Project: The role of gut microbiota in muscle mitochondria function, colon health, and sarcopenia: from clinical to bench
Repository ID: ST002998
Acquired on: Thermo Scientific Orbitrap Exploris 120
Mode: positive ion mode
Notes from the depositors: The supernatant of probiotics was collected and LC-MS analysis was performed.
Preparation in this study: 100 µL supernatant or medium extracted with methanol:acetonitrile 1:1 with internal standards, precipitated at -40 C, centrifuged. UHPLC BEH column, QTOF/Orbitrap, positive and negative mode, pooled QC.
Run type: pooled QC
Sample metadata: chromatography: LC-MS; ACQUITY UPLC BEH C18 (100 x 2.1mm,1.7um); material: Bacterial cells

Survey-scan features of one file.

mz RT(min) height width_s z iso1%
656.8 1.70 5.1e5 17 - -
989.0 1.70 4.7e5 9 - -
533.3 1.71 2.7e6 9 1 20
242.1 1.71 1.6e6 12 - -
271.2 1.71 1.3e6 6 - -
645.1 1.71 6.3e5 8 - -
671.8 1.71 5.9e5 5 - -
1033.3 1.71 5.5e5 9 1 82
105.1 1.71 5.4e5 5 - -
779.1 1.71 5.1e5 7 - -
162.1 1.71 5.0e5 21 - -
503.3 1.71 4.6e5 8 - -
330.2 1.72 3.0e6 3 - -
909.6 1.72 1.2e6 3 - -
1090.7 1.72 1.1e6 15 - -
1113.2 1.72 9.8e5 5 - -
671.1 1.72 8.1e5 5 - -
1018.3 1.72 7.9e5 8 - -
988.6 1.72 7.7e5 5 - -
703.1 1.72 7.6e5 9 - -
82.1 1.72 6.9e5 5 - -
998.1 1.72 6.5e5 7 - -
1048.7 1.72 6.3e5 7 - -
910.1 1.72 6.0e5 7 - -
70.1 1.72 5.9e5 5 - -
1019.0 1.72 5.0e5 6 - -
1017.7 1.72 4.9e5 9 - -
798.5 1.72 4.8e5 11 - -
297.2 1.73 6.2e6 5 1 12
719.1 1.73 4.5e6 10 - -
1069.2 1.73 2.7e6 5 1 31
1068.7 1.73 2.2e6 8 1 75
1091.2 1.73 1.6e6 9 - -
578.4 1.73 1.5e6 4 1 45
313.1 1.73 1.4e6 4 - -
600.3 1.73 1.4e6 6 1 34
533.8 1.73 1.4e6 9 - -
931.1 1.73 1.2e6 5 - -
908.6 1.73 1.2e6 13 - -
886.6 1.73 1.1e6 13 - -
930.6 1.73 1.1e6 18 1 71
694.4 1.73 1.1e6 9 - -
864.6 1.73 1.0e6 10 - -
956.6 1.73 9.8e5 10 1 49
1032.7 1.73 9.7e5 7 1 75
953.1 1.73 9.0e5 18 - -
563.2 1.73 8.1e5 4 - -
1011.6 1.73 7.9e5 8 - -
764.4 1.73 7.7e5 7 - -
953.6 1.73 7.5e5 9 - -
1003.2 1.73 7.4e5 10 1 46
1033.4 1.73 7.0e5 3 1 64
739.1 1.73 6.7e5 7 - -
975.6 1.73 6.6e5 17 - -
586.3 1.73 6.1e5 5 - -
382.2 1.73 6.0e5 7 - -
936.6 1.73 5.4e5 9 - -
1134.7 1.73 5.1e5 17 - -
647.1 1.73 4.7e5 7 - -
417.2 1.73 4.6e5 7 - -
575.3 1.74 6.4e6 10 1 25
329.1 1.74 2.7e6 6 - -
201.1 1.74 1.9e6 5 - -
173.1 1.74 1.7e6 5 - -
694.8 1.74 1.4e6 9 1 57
366.2 1.74 1.4e6 7 - -
695.5 1.74 1.3e6 8 - -
127.0 1.74 1.2e6 6 - -
724.5 1.74 1.2e6 10 - -
804.2 1.74 1.0e6 3 1 40
224.1 1.74 7.9e5 8 - -
618.3 1.74 7.4e5 5 - -
110.1 1.74 6.2e5 3 - -
384.2 1.74 5.8e5 7 - -
1009.7 1.74 5.5e5 7 - -
981.6 1.74 5.2e5 11 - -
151.1 1.74 5.0e5 7 - -
959.6 1.74 4.9e5 9 - -
976.1 1.74 4.8e5 16 - -
647.4 1.74 4.5e5 9 - -
780.5 1.74 4.4e5 3 - -
790.6 1.74 4.3e5 3 - -
362.2 1.75 3.7e6 6 1 15
575.9 1.75 3.7e6 10 - -
324.1 1.75 2.6e6 5 - -
187.1 1.75 1.6e6 5 - -
487.8 1.76 3.9e6 9 - -
213.1 1.76 2.0e6 6 - -
763.4 1.76 1.6e6 7 - -
695.1 1.76 1.3e6 8 - -
887.1 1.76 1.2e6 12 - -
164.1 1.76 1.2e6 6 - -
176.0 1.76 9.1e5 5 - -
142.0 1.76 8.6e5 3 - -
710.5 1.76 8.4e5 5 - -
460.3 1.76 7.8e5 7 - -
660.4 1.76 7.0e5 5 - -
126.1 1.76 6.7e5 4 - -
190.0 1.76 5.6e5 4 - -
725.1 1.76 5.1e5 7 - -
511.3 1.77 3.0e6 5 1 36
710.1 1.77 1.3e6 9 - -
685.8 1.77 1.1e6 8 - -
717.8 1.77 7.5e5 11 - -
686.1 1.77 7.1e5 9 - -
661.8 1.77 4.5e5 9 - -
103.1 1.78 6.1e5 30 - -
197.1 1.80 4.3e6 5 1 11
314.1 1.80 2.8e6 5 - -
350.2 1.80 2.3e6 5 - -
556.3 1.80 1.5e6 3 - -
88.1 1.80 8.2e5 3 - -
641.1 1.80 7.8e5 10 - -
732.5 1.80 7.3e5 8 - -
1092.2 1.80 4.9e5 13 - -
733.5 1.81 6.7e6 9 - -
733.8 1.81 4.8e6 9 - -
505.3 1.81 4.6e6 3 - -
597.4 1.81 4.2e6 9 1 19
509.8 1.81 3.6e6 9 - -
283.1 1.81 3.2e6 4 1 10
525.2 1.81 3.1e6 3 1 33
597.9 1.81 2.9e6 7 1 12
424.2 1.81 2.5e6 3 1 29
536.3 1.81 1.9e6 4 1 44
555.4 1.81 1.7e6 8 - -
709.8 1.81 1.5e6 8 - -
234.2 1.81 1.3e6 4 - -
709.5 1.81 1.3e6 9 - -
1091.7 1.81 1.2e6 7 - -
555.9 1.81 9.3e5 8 - -
299.0 1.81 9.0e5 3 - -
216.2 1.81 8.5e5 4 - -
668.4 1.81 8.3e5 3 - -
724.8 1.81 7.4e5 9 - -
440.2 1.81 7.2e5 4 - -
270.1 1.81 7.1e5 3 - -
749.2 1.81 7.0e5 13 - -
1062.4 1.81 6.6e5 7 - -
446.2 1.81 6.5e5 3 - -
577.3 1.81 6.3e5 3 - -
739.1 1.81 4.8e5 4 - -
430.3 1.81 4.7e5 13 - -
676.8 1.81 4.5e5 3 - -
195.1 1.82 4.2e6 3 1 11
523.2 1.82 2.8e6 3 1 31
207.1 1.82 8.2e5 5 - -
72.1 1.82 6.8e5 5 - -
700.8 1.82 6.5e5 6 - -
155.2 1.82 5.8e5 3 - -
778.2 1.82 5.7e5 9 - -
909.6 1.82 5.0e5 3 - -
312.1 1.83 1.6e6 5 - -
222.1 1.83 1.1e6 8 - -
482.3 1.83 1.0e6 10 - -
578.3 1.83 5.8e5 3 - -
449.3 1.83 5.0e5 7 - -
374.2 1.83 4.8e5 4 - -
254.1 1.83 4.5e5 7 - -
747.1 1.83 4.4e5 10 - -
748.2 1.84 4.1e6 13 - -
747.8 1.84 3.6e6 13 1 41
748.5 1.84 2.6e6 13 - -
931.1 1.84 7.9e5 12 - -
1062.7 1.84 7.5e5 8 1 31
724.5 1.84 7.4e5 6 - -
1112.7 1.84 7.4e5 6 1 76
975.1 1.84 7.1e5 11 - -
700.5 1.84 6.6e5 10 - -
467.3 1.84 6.0e5 7 - -
482.8 1.84 5.5e5 7 - -
1062.0 1.84 5.1e5 10 1 58
290.1 1.85 5.3e6 7 1 11
375.2 1.85 1.9e6 3 - -
272.1 1.85 1.4e6 7 - -
137.1 1.85 1.2e6 7 - -
219.1 1.85 9.4e5 7 - -
323.1 1.85 9.4e5 5 - -
723.8 1.85 8.5e5 9 - -
652.3 1.85 6.9e5 3 - -
223.1 1.85 6.7e5 3 - -
1091.3 1.85 6.3e5 4 - -
407.2 1.85 5.9e5 5 - -
289.1 1.85 5.5e5 4 - -
428.2 1.85 4.8e5 6 - -
812.3 1.85 4.7e5 6 - -
634.4 1.85 4.4e5 3 - -
205.1 1.86 3.0e6 5 1 8
724.1 1.86 7.2e5 11 - -
340.2 1.86 6.1e5 5 - -
310.1 1.86 5.7e5 5 - -
178.1 1.86 4.7e5 17 - -
390.2 1.87 4.7e6 4 1 21
504.3 1.87 4.4e6 4 - -
229.1 1.87 3.8e6 3 - -
97.1 1.87 1.8e6 4 - -
273.1 1.87 1.6e6 5 - -
763.5 1.87 1.4e6 8 - -
412.2 1.87 1.2e6 5 - -
215.1 1.87 9.2e5 7 - -
